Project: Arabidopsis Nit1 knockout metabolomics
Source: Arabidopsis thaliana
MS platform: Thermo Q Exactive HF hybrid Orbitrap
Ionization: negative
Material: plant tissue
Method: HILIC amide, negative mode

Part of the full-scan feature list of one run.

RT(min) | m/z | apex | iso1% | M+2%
8.83 | 135.0288 | 2.3e6 | 5 | -
8.83 | 163.0603 | 1.1e6 | 7 | 2
8.83 | 112.9844 | 6.7e5 | 3 | -
8.83 | 101.0232 | 5.7e5 | 6 | -
8.83 | 129.0182 | 5.1e5 | 3 | -
8.83 | 480.0933 | 3.9e5 | 19 | -
8.83 | 129.9747 | 2.9e5 | - | -
8.83 | 358.1582 | 2.2e5 | - | -
8.83 | 133.0494 | 2.0e5 | - | -
8.84 | 171.0055 | 4.5e5 | - | -
8.84 | 448.2236 | 4.5e5 | - | -
8.84 | 326.1319 | 3.9e5 | - | -
8.84 | 89.0231 | 3.8e5 | - | -
8.84 | 250.0180 | 3.3e5 | - | -
8.84 | 228.0358 | 2.9e5 | - | -
8.84 | 100.9324 | 2.5e5 | - | -
8.84 | 329.0838 | 1.8e5 | - | -
8.85 | 475.1307 | 6.9e5 | 17 | -
8.85 | 377.0858 | 3.3e5 | - | -
8.85 | 507.1568 | 1.8e5 | 11 | -
8.86 | 254.0154 | 3.8e5 | 11 | -
8.87 | 288.1202 | 2.1e5 | - | -
8.87 | 217.9914 | 2.6e6 | 5 | 2
8.87 | 171.0056 | 6.0e5 | 5 | -
8.87 | 289.0179 | 2.9e5 | - | -
8.88 | 133.0396 | 2.4e5 | - | -
8.89 | 133.0072 | 3.6e5 | - | -
8.89 | 133.0076 | 3.5e5 | - | -
8.89 | 132.9843 | 3.4e5 | 4 | -
8.89 | 248.9218 | 2.6e5 | - | -
8.90 | 317.0548 | 1.8e6 | 10 | 3
8.90 | 89.0231 | 4.5e5 | - | -
8.90 | 322.0392 | 1.8e5 | 8 | -
8.90 | 402.0325 | 1.8e5 | - | -
8.91 | 406.1207 | 8.1e5 | 14 | -
8.91 | 227.9365 | 2.7e5 | - | -
8.92 | 346.0559 | 8.3e5 | 10 | -
8.92 | 480.0935 | 5.4e5 | 19 | -
8.93 | 299.0998 | 7.5e5 | 13 | -
8.94 | 91.0024 | 1.8e6 | - | -
8.94 | 267.0723 | 1.4e6 | 10 | -
8.94 | 328.0586 | 7.7e5 | 11 | 22
8.94 | 217.0826 | 7.4e5 | 7 | -
8.94 | 133.0075 | 3.6e5 | - | -
8.97 | 613.1612 | 1.3e6 | 23 | 9
8.97 | 231.9315 | 1.2e6 | - | -
8.97 | 635.1434 | 8.8e5 | 23 | 10
8.97 | 76.5188 | 5.4e5 | - | -
8.97 | 251.0408 | 4.9e5 | 13 | -
8.97 | 187.9412 | 3.8e5 | - | -
8.97 | 133.0414 | 3.4e5 | - | -
8.97 | 272.0891 | 2.5e5 | - | -
8.97 | 76.5202 | 2.4e5 | - | -
8.97 | 404.0540 | 1.8e5 | - | -
8.98 | 101.0232 | 5.3e5 | - | -
8.98 | 135.0173 | 5.0e5 | - | -
8.98 | 406.0021 | 1.8e5 | 20 | -
8.99 | 249.0550 | 7.4e5 | 6 | -
8.99 | 146.9649 | 7.4e5 | - | -
8.99 | 391.0545 | 4.0e5 | - | -
9.00 | 132.9855 | 3.3e5 | - | -
9.01 | 146.9649 | 1.2e6 | - | -
9.02 | 323.0287 | 1.2e6 | 9 | 1
9.02 | 404.1048 | 7.4e5 | 13 | -
9.02 | 331.9480 | 1.9e5 | 17 | -
9.03 | 113.0344 | 4.6e5 | - | -
9.03 | 549.1627 | 3.0e5 | 27 | -
9.03 | 129.0182 | 2.3e5 | 7 | -
9.03 | 571.1447 | 2.2e5 | - | -
9.03 | 485.1642 | 1.9e6 | 18 | 4
9.03 | 224.0674 | 7.9e5 | 8 | -
9.03 | 480.1475 | 2.9e5 | 20 | -
9.03 | 566.1145 | 2.5e5 | 27 | -
9.03 | 60.5192 | 1.9e5 | - | -
9.04 | 264.0603 | 6.1e5 | 11 | -
9.04 | 507.1459 | 5.6e5 | 20 | -
9.04 | 529.1283 | 2.0e5 | 25 | -
9.05 | 327.0560 | 5.3e5 | - | -
9.05 | 276.0725 | 3.8e5 | 9 | -
9.07 | 112.9844 | 5.4e5 | - | -
9.07 | 146.9649 | 1.8e6 | - | -
9.07 | 217.9915 | 1.1e6 | 4 | -
9.09 | 220.0263 | 4.0e5 | - | -
9.09 | 288.0339 | 2.1e5 | - | -
9.10 | 193.0348 | 7.4e5 | 9 | -
9.10 | 207.0506 | 2.1e6 | - | -
9.10 | 91.0580 | 1.6e6 | - | -
9.10 | 134.0416 | 1.4e6 | - | -
9.10 | 290.0687 | 1.1e6 | 10 | -
9.10 | 305.0450 | 1.1e6 | - | -
9.10 | 87.0074 | 9.6e5 | - | -
9.10 | 168.9804 | 8.2e5 | - | -
9.10 | 225.0038 | 7.1e5 | - | -
9.10 | 129.0183 | 6.9e5 | - | -
9.10 | 239.0771 | 6.6e5 | 13 | -
9.10 | 251.0408 | 6.0e5 | 7 | -
9.10 | 177.0397 | 4.9e5 | - | -
9.10 | 100.9324 | 4.3e5 | - | -
9.10 | 231.9553 | 3.6e5 | - | -
9.10 | 353.0364 | 3.5e5 | - | -
9.10 | 275.0411 | 3.5e5 | - | -
9.10 | 335.0259 | 2.7e5 | - | -
9.10 | 319.0309 | 2.7e5 | - | -
9.10 | 272.9584 | 2.6e5 | - | -
9.10 | 117.0151 | 2.6e5 | - | -
9.10 | 143.9747 | 2.5e5 | - | -
9.10 | 75.0074 | 2.4e5 | - | -
9.10 | 111.0076 | 2.4e5 | - | -
9.10 | 308.9923 | 2.4e5 | - | -
9.10 | 261.0730 | 2.2e5 | - | -
9.10 | 131.6128 | 2.2e5 | - | -
9.10 | 132.4472 | 2.1e5 | - | -
9.10 | 235.0457 | 1.8e5 | - | -
9.10 | 234.0253 | 1.8e5 | - | -
9.11 | 114.0185 | 1.1e6 | - | -
9.11 | 89.0231 | 4.7e5 | - | -
9.11 | 303.0237 | 3.8e5 | - | -
9.11 | 325.0568 | 2.8e5 | - | -
9.11 | 442.0694 | 2.1e5 | - | -
9.12 | 213.0781 | 3.7e5 | - | -
9.13 | 71.0125 | 6.2e5 | - | -
9.13 | 96.9684 | 5.1e5 | - | -
9.13 | 209.0299 | 4.4e5 | - | -
9.13 | 268.0862 | 3.3e5 | - | -
9.13 | 288.0534 | 2.8e5 | - | -
9.13 | 173.0083 | 2.4e5 | - | -
9.13 | 274.1047 | 2.2e5 | - | -
9.13 | 474.1466 | 1.8e5 | - | -
9.13 | 250.0933 | 1.8e5 | - | -
9.15 | 233.1504 | 5.9e5 | 14 | -
9.16 | 175.0240 | 4.2e5 | - | -
9.16 | 314.0376 | 2.1e5 | - | -
9.16 | 217.0074 | 1.6e6 | 8 | -
9.16 | 262.0570 | 9.6e5 | 9 | -
9.16 | 307.1148 | 5.5e5 | - | -
9.16 | 297.0829 | 4.9e5 | 7 | -
9.16 | 189.0511 | 4.3e5 | - | -
9.16 | 135.0182 | 3.9e5 | - | -
9.16 | 230.0069 | 3.7e5 | - | -
9.16 | 251.9890 | 3.6e5 | - | -
9.17 | 236.0233 | 2.3e6 | 7 | 4
9.17 | 152.0013 | 2.7e5 | - | -
9.17 | 133.0427 | 1.8e5 | - | -
9.18 | 275.0888 | 1.9e5 | - | -
9.19 | 478.1418 | 1.6e6 | 16 | 4
9.19 | 461.1517 | 1.6e6 | 18 | 4
9.19 | 548.1839 | 1.2e6 | 20 | 6
9.19 | 513.1231 | 6.5e5 | 16 | -
9.19 | 274.1047 | 5.1e5 | - | -
9.19 | 387.0573 | 3.7e5 | - | -
9.19 | 415.1460 | 2.7e5 | - | -
9.19 | 499.1310 | 2.7e5 | 12 | -
9.19 | 551.2034 | 2.0e5 | - | -
9.20 | 182.0121 | 2.2e6 | 4 | 5
9.20 | 91.0024 | 2.0e6 | - | -
9.20 | 146.9649 | 6.6e5 | - | -
9.20 | 254.0704 | 5.4e5 | - | -
9.20 | 172.0607 | 5.2e5 | 9 | -
9.21 | 133.0166 | 5.9e5 | - | -
9.21 | 233.0777 | 3.0e5 | - | -
9.21 | 358.0557 | 2.9e5 | 18 | 34
9.23 | 112.9845 | 5.0e5 | - | -
9.24 | 88.0391 | 1.4e6 | - | -
9.24 | 146.9649 | 1.2e6 | - | -
9.24 | 207.0142 | 1.1e6 | - | -
9.24 | 473.1517 | 4.6e5 | - | -
9.24 | 271.0495 | 3.5e5 | 13 | -
9.24 | 133.0075 | 3.1e5 | - | -
9.24 | 229.0117 | 3.0e5 | - | -
9.24 | 260.0889 | 2.6e5 | - | -
9.25 | 245.0543 | 7.2e5 | - | -
9.27 | 133.0396 | 1.9e5 | - | -
9.27 | 181.9464 | 3.3e5 | - | -
9.28 | 194.9459 | 2.0e5 | - | -
9.29 | 101.0232 | 5.3e5 | - | -
9.29 | 159.9643 | 3.6e5 | - | -
9.29 | 78.9577 | 2.7e5 | - | -
9.29 | 343.0315 | 2.1e5 | - | -
9.29 | 88.9868 | 1.9e5 | - | -
9.30 | 96.9684 | 1.8e6 | - | -
9.30 | 135.0174 | 5.1e5 | - | -
9.30 | 89.0231 | 4.6e5 | - | -
9.31 | 91.0024 | 1.9e6 | 3 | -
9.31 | 134.0166 | 1.5e6 | 2 | 1
9.31 | 135.0479 | 2.3e6 | - | -
9.31 | 146.9649 | 1.4e6 | - | -
9.31 | 168.0422 | 1.3e6 | 4 | -
9.31 | 133.0161 | 8.6e5 | - | -
9.31 | 318.0766 | 5.9e5 | 10 | -
9.31 | 219.0619 | 5.7e5 | 9 | -
9.31 | 217.9915 | 4.7e5 | 4 | -
9.31 | 133.0410 | 3.4e5 | - | -
9.31 | 217.0575 | 2.6e5 | - | -
9.32 | 112.9844 | 5.6e5 | - | -
9.32 | 280.0359 | 2.0e5 | - | -
9.33 | 191.0667 | 2.1e5 | - | -
9.34 | 91.0024 | 1.9e6 | - | -
9.34 | 168.0769 | 1.9e5 | - | -
9.34 | 293.0448 | 3.4e5 | 10 | -
9.34 | 300.0490 | 3.2e5 | - | -
9.34 | 275.0887 | 1.8e5 | - | -
9.35 | 439.0861 | 1.4e6 | 15 | 4
9.35 | 474.1467 | 1.1e6 | 16 | 4
9.35 | 496.1787 | 2.0e5 | 24 | -
9.36 | 377.0857 | 4.6e5 | 12 | 32
9.36 | 475.1305 | 3.9e5 | 19 | -
9.36 | 455.1022 | 2.3e5 | 24 | -
9.36 | 570.1811 | 1.9e5 | - | -
9.37 | 537.1678 | 3.9e5 | 21 | -
9.37 | 587.1715 | 2.7e5 | 22 | -
9.37 | 507.1569 | 2.4e5 | 19 | -
9.37 | 431.1044 | 2.1e5 | 18 | -
9.37 | 355.0884 | 2.1e5 | - | -
9.38 | 112.9844 | 5.7e5 | - | -
9.40 | 96.9684 | 1.2e6 | - | -
9.41 | 131.0815 | 1.4e6 | 6 | -
9.41 | 236.0998 | 8.2e5 | 9 | 26
9.41 | 88.0391 | 4.5e5 | - | -
9.41 | 299.0958 | 3.2e5 | - | -
9.41 | 258.0820 | 2.8e5 | - | -
9.41 | 584.3242 | 2.4e5 | - | -
9.41 | 347.2161 | 2.3e5 | - | -
9.41 | 174.1006 | 2.2e5 | - | -
9.41 | 410.2120 | 1.8e5 | - | -
9.42 | 217.0074 | 7.3e5 | 7 | -
9.42 | 241.0917 | 3.2e5 | - | -
9.42 | 250.0180 | 2.1e5 | - | -
9.42 | 91.0024 | 2.0e6 | 3 | -
9.42 | 133.0165 | 5.9e5 | - | -
9.42 | 133.0199 | 2.6e5 | - | -
9.44 | 101.0232 | 6.0e5 | 6 | -
9.44 | 71.0125 | 3.4e5 | - | -
9.45 | 128.0342 | 2.3e6 | - | -
9.45 | 566.1580 | 1.7e6 | 19 | 5
9.45 | 549.1679 | 1.3e6 | 18 | 6
9.45 | 601.1395 | 2.4e5 | 25 | -
9.46 | 207.0142 | 3.6e5 | - | -
9.47 | 241.0117 | 1.1e6 | 8 | -
9.48 | 135.0288 | 1.6e6 | - | -
9.48 | 305.0450 | 4.6e5 | - | -
9.48 | 133.0077 | 2.5e5 | - | -
9.48 | 344.0002 | 2.1e5 | - | -
9.49 | 96.9684 | 1.0e6 | - | -
9.49 | 145.0972 | 9.7e5 | 6 | -
9.49 | 321.0465 | 2.9e5 | - | -
9.49 | 132.9854 | 2.9e5 | - | -
9.50 | 273.0383 | 8.8e5 | 9 | -
9.50 | 334.1259 | 2.4e5 | - | -
9.53 | 133.0080 | 2.6e5 | - | -
9.53 | 134.0166 | 1.3e6 | - | -
9.53 | 217.9915 | 1.1e6 | - | -
9.54 | 133.0191 | 2.6e5 | - | -
9.54 | 131.0816 | 2.6e5 | - | -
9.54 | 280.0286 | 2.4e5 | - | -
9.54 | 129.9747 | 2.0e5 | - | -
9.55 | 89.0231 | 3.6e5 | - | -
9.55 | 276.9884 | 9.3e5 | 6 | -
9.55 | 133.0166 | 4.8e5 | - | -
9.55 | 133.0202 | 2.2e5 | - | -
9.55 | 132.9863 | 1.9e5 | - | -
9.57 | 133.0414 | 2.4e5 | - | -
9.58 | 566.1582 | 2.2e5 | - | -
9.59 | 132.9846 | 2.3e5 | - | -
9.60 | 258.0385 | 1.4e6 | 7 | -
9.60 | 250.0180 | 2.2e5 | - | -
9.60 | 100.9324 | 2.2e5 | - | -
9.60 | 133.0420 | 2.2e5 | - | -
9.63 | 112.9845 | 7.1e5 | - | -
9.64 | 260.0889 | 4.5e5 | 10 | -
9.65 | 387.1148 | 5.1e5 | 15 | -
9.66 | 404.1049 | 1.6e6 | 12 | 3
9.66 | 342.0879 | 5.7e5 | 23 | 3
9.66 | 248.9218 | 3.0e5 | - | -
9.66 | 341.1091 | 1.9e5 | - | -
9.66 | 135.0288 | 6.5e5 | - | -
9.66 | 289.0332 | 5.1e5 | 7 | 10
9.66 | 254.0154 | 4.3e5 | - | -
9.66 | 536.1474 | 2.8e5 | - | -
9.67 | 134.0167 | 7.2e5 | - | -
9.68 | 132.0292 | 1.5e6 | - | -
9.68 | 419.1069 | 2.7e5 | 14 | -
9.69 | 100.9324 | 2.5e5 | - | -
9.70 | 243.8992 | 1.8e6 | - | -
9.70 | 245.8947 | 6.8e5 | - | -
9.70 | 112.9846 | 5.7e5 | - | -
9.70 | 422.0879 | 5.5e5 | 15 | -
9.73 | 244.8970 | 2.0e5 | - | -
9.74 | 418.0843 | 1.0e6 | 14 | 4
9.74 | 325.0778 | 6.2e5 | 11 | -
9.74 | 440.0660 | 3.2e5 | 12 | -
9.75 | 174.9553 | 2.8e5 | - | -
9.76 | 275.1251 | 1.8e5 | - | -
9.77 | 500.1020 | 2.4e6 | 22 | 9
9.77 | 344.0002 | 1.8e5 | - | -
9.79 | 91.0024 | 1.8e6 | - | -
9.79 | 96.9684 | 4.8e5 | - | -
9.79 | 615.1190 | 3.0e5 | - | -
9.79 | 322.0182 | 2.4e5 | - | -
9.80 | 135.0288 | 8.7e5 | - | -
9.80 | 662.1031 | 7.6e5 | 22 | 8
9.80 | 305.0450 | 6.0e5 | 11 | -
9.80 | 540.0542 | 4.5e5 | 15 | -
9.80 | 689.1557 | 3.6e5 | 22 | -
9.80 | 225.0038 | 3.4e5 | - | -
9.80 | 209.0298 | 2.5e5 | - | -
9.80 | 111.0076 | 1.8e5 | - | -
9.81 | 83.2645 | 4.0e5 | - | -
9.81 | 83.2661 | 2.0e5 | - | -
9.81 | 96.9589 | 1.8e5 | - | -
9.82 | 96.9683 | 4.2e5 | - | -
9.82 | 100.9324 | 4.2e5 | - | -
9.83 | 401.0344 | 4.0e5 | - | -
9.84 | 273.8808 | 1.8e5 | - | -
9.84 | 615.9018 | 5.7e5 | - | -
9.84 | 161.4542 | 3.1e5 | - | -
9.84 | 156.5574 | 2.7e5 | - | -
9.84 | 730.8811 | 2.6e5 | 48 | -
9.84 | 729.8829 | 2.2e5 | - | -
9.84 | 96.7347 | 2.0e5 | - | -
9.85 | 68.2394 | 1.9e6 | - | -
9.85 | 70.9974 | 1.8e6 | 12 | 14
9.85 | 503.9192 | 1.8e6 | - | -
9.85 | 390.9340 | 1.3e6 | - | -
9.85 | 68.2405 | 1.0e6 | - | -
9.85 | 504.9161 | 7.5e5 | 37 | -
9.85 | 616.8994 | 7.2e5 | 51 | -
9.85 | 614.9007 | 6.8e5 | - | -
9.85 | 68.7388 | 5.8e5 | - | -
9.85 | 162.9794 | 5.5e5 | - | -
9.85 | 68.4896 | 4.5e5 | - | -
9.85 | 474.9228 | 4.3e5 | - | -
9.85 | 473.9256 | 3.3e5 | - | -
9.85 | 273.8759 | 1.8e5 | - | -
9.86 | 102.9875 | 7.8e5 | - | -
9.86 | 68.7399 | 2.8e5 | - | -
9.87 | 160.9376 | 2.8e5 | - | -
9.88 | 86.9925 | 1.3e6 | 9 | -
9.88 | 131.9859 | 4.7e5 | - | -
9.88 | 148.9487 | 3.9e5 | - | -
9.88 | 618.8984 | 2.5e5 | - | -
9.88 | 274.8729 | 2.0e5 | - | -
9.88 | 244.9639 | 2.6e6 | - | -
9.88 | 132.9801 | 2.4e6 | - | -
9.88 | 272.9765 | 1.1e6 | - | -
9.88 | 246.9613 | 8.3e5 | - | -
9.88 | 272.8801 | 7.5e5 | - | -
9.88 | 405.9270 | 6.5e5 | - | -
9.88 | 131.9777 | 5.3e5 | - | -
9.88 | 147.9728 | 5.0e5 | - | -
9.88 | 158.4274 | 4.6e5 | - | -
9.88 | 159.5290 | 4.5e5 | - | -
9.88 | 358.9446 | 3.6e5 | 25 | 34
9.88 | 274.2007 | 3.3e5 | - | -
9.88 | 271.7249 | 3.1e5 | - | -
9.88 | 161.0134 | 2.2e5 | - | -
9.89 | 245.9647 | 7.9e5 | - | -
9.89 | 472.9251 | 5.3e5 | - | -
9.89 | 289.8588 | 1.9e5 | - | -
9.90 | 303.9121 | 3.4e5 | - | -
9.90 | 391.9363 | 2.2e5 | - | -
9.90 | 159.9408 | 1.8e5 | - | -
9.90 | 189.9309 | 2.8e5 | - | -
9.90 | 226.9656 | 2.5e5 | - | -
9.91 | 159.0149 | 1.9e6 | 9 | -
9.91 | 272.8727 | 3.6e5 | - | -
9.92 | 262.9302 | 1.1e6 | 31 | 64
9.92 | 273.0409 | 5.7e5 | - | -
9.92 | 132.9223 | 2.3e5 | - | -
9.92 | 262.9553 | 2.2e5 | - | -
9.92 | 72.9864 | 1.8e5 | - | -
9.93 | 403.9296 | 1.4e6 | - | -
9.93 | 404.9307 | 6.9e5 | - | -
9.93 | 72.4869 | 5.6e5 | - | -
9.93 | 517.9103 | 4.2e5 | - | -
9.93 | 72.4882 | 2.9e5 | - | -
9.93 | 177.9721 | 2.5e5 | - | -
9.93 | 518.9112 | 2.3e5 | - | -
9.93 | 401.0530 | 2.0e5 | - | -
9.93 | 112.9361 | 6.8e5 | - | -
9.93 | 519.9084 | 2.4e5 | - | -
9.93 | 235.9260 | 2.3e5 | - | -
9.93 | 159.9705 | 1.8e5 | - | -
9.94 | 96.9588 | 3.0e5 | - | -
9.95 | 293.9436 | 8.5e5 | - | -
9.95 | 261.9542 | 7.1e5 | - | -
9.95 | 263.9516 | 2.5e5 | - | -
9.95 | 177.9721 | 1.9e5 | - | -
9.95 | 289.9339 | 3.3e5 | - | -
9.95 | 406.9285 | 2.1e5 | - | -
9.97 | 420.9201 | 2.0e5 | - | -
9.98 | 159.0120 | 4.8e5 | - | -
9.98 | 158.9425 | 3.7e5 | - | -
9.98 | 418.0433 | 2.4e5 | - | -
9.98 | 278.9443 | 1.9e5 | - | -
9.99 | 167.9363 | 2.1e5 | - | -
10.00 | 91.0024 | 1.9e6 | - | -
10.00 | 173.9254 | 2.3e5 | - | -
10.01 | 302.1359 | 1.1e6 | 12 | -
10.01 | 279.9204 | 8.0e5 | 25 | 59
10.01 | 100.9324 | 5.5e5 | - | -
